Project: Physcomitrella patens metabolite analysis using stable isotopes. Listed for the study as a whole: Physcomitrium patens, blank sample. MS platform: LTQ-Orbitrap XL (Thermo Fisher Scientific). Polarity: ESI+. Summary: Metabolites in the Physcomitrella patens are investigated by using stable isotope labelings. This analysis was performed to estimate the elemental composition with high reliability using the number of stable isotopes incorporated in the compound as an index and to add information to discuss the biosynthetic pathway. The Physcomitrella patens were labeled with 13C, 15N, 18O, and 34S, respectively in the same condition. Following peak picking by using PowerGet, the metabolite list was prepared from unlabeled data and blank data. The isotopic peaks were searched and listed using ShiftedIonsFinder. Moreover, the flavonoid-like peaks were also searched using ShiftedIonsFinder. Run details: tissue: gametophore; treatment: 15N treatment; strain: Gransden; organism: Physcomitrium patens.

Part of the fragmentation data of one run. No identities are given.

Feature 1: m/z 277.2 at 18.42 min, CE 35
101.1 999
171.1 151
231.3 201
233.2 126

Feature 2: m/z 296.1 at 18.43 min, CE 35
120.1 186
121.1 68
166.1 999
167.1 288
278.1 107

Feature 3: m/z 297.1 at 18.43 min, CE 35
121.1 136
122.1 179
167.0 567
168.1 999
280.2 148

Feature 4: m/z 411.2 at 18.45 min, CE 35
125.2 52
127.2 41
145.1 706
163.1 230
331.3 119
351.3 118
357.0 43
374.9 326
392.9 999

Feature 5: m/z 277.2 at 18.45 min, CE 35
101.0 999
171.1 170
231.2 213
233.2 144

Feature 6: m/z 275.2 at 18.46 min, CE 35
85.0 41
100.1 999
170.2 157
229.3 217
231.2 154

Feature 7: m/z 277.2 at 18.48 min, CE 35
100.2 41
101.1 999
171.2 186
231.2 225
233.3 154

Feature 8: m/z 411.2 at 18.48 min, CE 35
125.2 55
127.2 67
145.1 939
163.1 305
331.1 123
349.0 54
351.4 144
367.1 53
374.3 46
375.0 329
392.5 159
393.1 999

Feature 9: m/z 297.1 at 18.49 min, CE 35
121.1 210
167.1 999
279.1 108

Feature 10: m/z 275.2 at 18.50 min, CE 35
100.1 999
170.2 170
229.2 209
231.2 175

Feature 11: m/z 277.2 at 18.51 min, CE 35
87.2 45
100.2 46
101.1 999
171.1 177
231.2 213
233.3 165

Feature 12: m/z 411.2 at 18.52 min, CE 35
125.1 62
145.1 719
163.1 311
249.1 45
331.1 138
351.4 105
356.9 67
366.9 48
375.0 384
393.0 999

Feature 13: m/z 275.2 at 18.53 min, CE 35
100.2 999
170.1 163
229.2 243
231.3 118

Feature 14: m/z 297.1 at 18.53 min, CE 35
121.2 223
167.1 999
279.1 129
281.1 49

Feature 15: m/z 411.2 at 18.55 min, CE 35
125.1 68
145.1 677
163.1 272
331.1 107
351.1 77
367.0 54
374.9 391
393.0 999

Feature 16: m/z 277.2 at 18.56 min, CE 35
101.0 999
171.1 163
204.9 107
231.2 185
233.3 115
259.1 50

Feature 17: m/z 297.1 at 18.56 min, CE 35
121.2 194
167.1 999
279.1 157
281.1 74

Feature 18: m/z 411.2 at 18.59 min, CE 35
125.2 60
145.1 594
163.1 294
253.2 80
271.1 999
331.0 125
351.2 134
357.0 41
365.1 46
374.9 436
392.4 221
393.1 897
401.7 51
402.5 54

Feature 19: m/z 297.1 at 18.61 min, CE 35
121.1 237
167.2 999
255.8 76
279.1 226
281.0 152

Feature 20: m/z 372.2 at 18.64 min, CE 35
129.0 67
147.1 56
259.0 78
260.1 54
302.3 53
303.2 103
311.3 166
312.4 102
327.2 317
328.2 57
341.1 46
348.9 110
349.8 83
354.1 65
355.4 92
356.1 162
363.0 999
363.7 251

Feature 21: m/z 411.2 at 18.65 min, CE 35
145.2 42
253.2 49
271.1 999
375.0 41
392.4 52
393.1 192

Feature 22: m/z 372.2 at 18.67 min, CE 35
129.0 44
147.2 69
259.0 69
302.6 125
303.6 62
311.2 243
312.3 42
326.9 219
328.3 68
341.3 73
349.0 109
350.1 81
354.2 84
355.4 65
356.2 160
363.1 999
363.8 211

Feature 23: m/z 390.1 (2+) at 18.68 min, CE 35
149.1 116
189.0 192
191.2 275
215.1 79
231.1 46
233.1 288
248.1 72
249.1 44
266.1 80
301.1 117
318.5 52
319.1 157
337.0 266
354.9 92
380.4 999
381.3 142

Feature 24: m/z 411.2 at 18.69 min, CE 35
145.1 44
253.1 62
271.1 999
374.9 68
392.9 226

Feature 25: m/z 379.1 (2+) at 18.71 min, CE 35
309.4 128
318.3 272
356.2 56
370.0 999
370.7 115
635.2 51

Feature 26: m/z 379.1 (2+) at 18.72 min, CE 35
221.1 40
310.6 62
311.3 92
319.6 156
320.3 312
358.1 55
363.0 67
371.5 712
372.2 999
639.2 51

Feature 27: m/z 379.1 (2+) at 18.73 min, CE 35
309.5 105
318.4 252
356.4 43
370.3 999
371.2 45
635.1 42

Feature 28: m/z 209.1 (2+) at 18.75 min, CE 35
128.2 62
129.1 151
130.1 240
131.1 999
132.1 110
175.3 57
225.3 102
226.2 189
227.2 545
228.3 62
243.3 62
345.3 55

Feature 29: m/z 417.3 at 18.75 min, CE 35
286.4 89
287.2 813
329.3 236
356.6 149
357.3 999

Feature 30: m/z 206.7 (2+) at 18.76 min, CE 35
126.1 179
130.1 999
131.2 65
173.2 75
224.2 690
225.2 92
240.2 82
341.3 61

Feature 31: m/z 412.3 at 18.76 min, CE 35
283.2 740
325.3 218
353.3 999

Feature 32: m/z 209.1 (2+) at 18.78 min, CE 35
128.1 57
129.1 148
130.2 298
131.1 999
132.1 115
175.2 65
225.2 109
226.3 246
227.3 537
228.3 68
243.3 71
345.3 55

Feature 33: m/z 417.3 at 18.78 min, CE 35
286.2 78
287.2 777
329.4 207
356.4 132
357.3 999

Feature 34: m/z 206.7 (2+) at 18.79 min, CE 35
126.2 186
130.1 999
131.1 68
173.3 66
224.2 677
225.3 99
240.2 95
341.3 63

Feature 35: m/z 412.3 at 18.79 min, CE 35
283.2 769
325.3 195
353.2 999

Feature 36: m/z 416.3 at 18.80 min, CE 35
285.3 211
286.2 697
287.3 145
327.3 53
328.3 206
329.4 48
355.3 240
356.3 999
357.3 205

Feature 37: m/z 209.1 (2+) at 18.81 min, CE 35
128.1 55
129.2 142
130.1 201
131.1 999
132.1 99
175.3 67
225.2 104
226.2 230
227.2 517
228.2 75
243.2 64
345.3 46

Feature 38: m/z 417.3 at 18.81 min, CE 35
286.4 122
287.2 668
329.3 194
357.1 999

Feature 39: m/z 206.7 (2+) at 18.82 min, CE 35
126.1 174
130.1 999
131.0 72
173.2 65
224.2 720
225.2 95
240.2 86
283.3 42
341.4 68

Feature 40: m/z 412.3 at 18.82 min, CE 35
283.2 754
325.4 223
353.3 999

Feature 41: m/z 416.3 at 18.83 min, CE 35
285.3 256
286.2 727
287.2 141
327.4 59
328.3 216
329.4 50
355.3 300
356.3 999
357.2 210

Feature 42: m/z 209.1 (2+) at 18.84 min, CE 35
128.2 61
129.1 130
130.2 255
131.1 999
132.1 110
175.2 55
225.2 105
226.2 230
227.2 525
228.3 70
243.2 59
345.3 51

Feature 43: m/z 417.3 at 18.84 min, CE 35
286.1 53
287.2 725
329.3 208
357.2 999

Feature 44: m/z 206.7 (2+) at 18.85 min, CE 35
126.2 172
130.1 999
131.2 78
173.2 60
224.2 675
225.2 99
240.2 83
341.2 64

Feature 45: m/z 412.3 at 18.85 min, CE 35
283.2 799
325.3 223
353.2 999

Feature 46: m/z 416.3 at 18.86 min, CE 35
285.2 266
286.2 793
287.2 173
327.3 75
328.3 204
329.4 43
355.4 406
356.3 999
357.3 192
406.9 41

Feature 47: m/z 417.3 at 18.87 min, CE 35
285.3 115
286.3 289
287.2 744
288.2 118
327.4 41
328.3 76
329.2 219
330.3 40
355.4 151
356.3 382
357.3 999
358.3 184

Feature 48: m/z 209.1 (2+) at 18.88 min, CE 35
128.2 54
129.1 157
130.2 109
131.1 999
132.2 92
175.3 64
191.2 64
193.1 58
226.3 192
227.2 651
228.2 78
243.2 75
345.4 56

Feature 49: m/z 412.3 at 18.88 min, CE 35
283.2 795
325.3 236
353.2 999

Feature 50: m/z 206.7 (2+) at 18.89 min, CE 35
126.1 157
130.1 999
131.2 72
173.3 61
191.0 46
224.2 641
225.3 96
240.2 69
341.3 65

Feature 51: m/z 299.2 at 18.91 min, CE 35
164.3 432
165.1 999
166.2 103
280.3 84
281.2 217
282.1 40

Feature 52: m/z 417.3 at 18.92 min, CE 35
287.2 762
329.3 214
357.3 999

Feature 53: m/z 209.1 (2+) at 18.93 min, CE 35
129.1 144
130.1 85
131.1 999
132.1 84
175.2 56
191.1 87
193.1 189
226.1 178
227.2 654
228.3 51
243.2 77
345.3 55

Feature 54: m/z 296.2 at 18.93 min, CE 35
162.1 999
278.2 196

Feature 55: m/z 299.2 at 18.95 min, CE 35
163.2 42
164.3 417
165.1 999
166.2 99
280.3 76
281.2 202
282.2 45
299.2 44

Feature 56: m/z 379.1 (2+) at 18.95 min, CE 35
309.3 51
318.1 58
370.1 999
370.7 82

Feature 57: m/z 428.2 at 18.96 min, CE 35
375.1 84
393.0 999

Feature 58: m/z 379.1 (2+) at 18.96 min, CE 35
371.9 999

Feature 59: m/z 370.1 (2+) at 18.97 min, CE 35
138.2 45
150.2 72
164.1 108
271.1 42
272.3 77
287.3 95
292.6 141
301.5 716
302.2 143
309.2 67
331.1 126
344.0 49
346.7 47
347.4 215
361.1 999
361.7 218
468.2 114
555.3 122

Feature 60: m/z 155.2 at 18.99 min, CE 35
73.1 999
74.1 46
114.0 131

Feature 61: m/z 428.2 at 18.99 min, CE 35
357.1 42
375.0 95
392.9 999
410.8 49

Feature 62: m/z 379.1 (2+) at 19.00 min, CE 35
309.3 56
318.1 53
370.1 999
370.7 111

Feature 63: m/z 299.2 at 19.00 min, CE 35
165.1 999
281.2 221
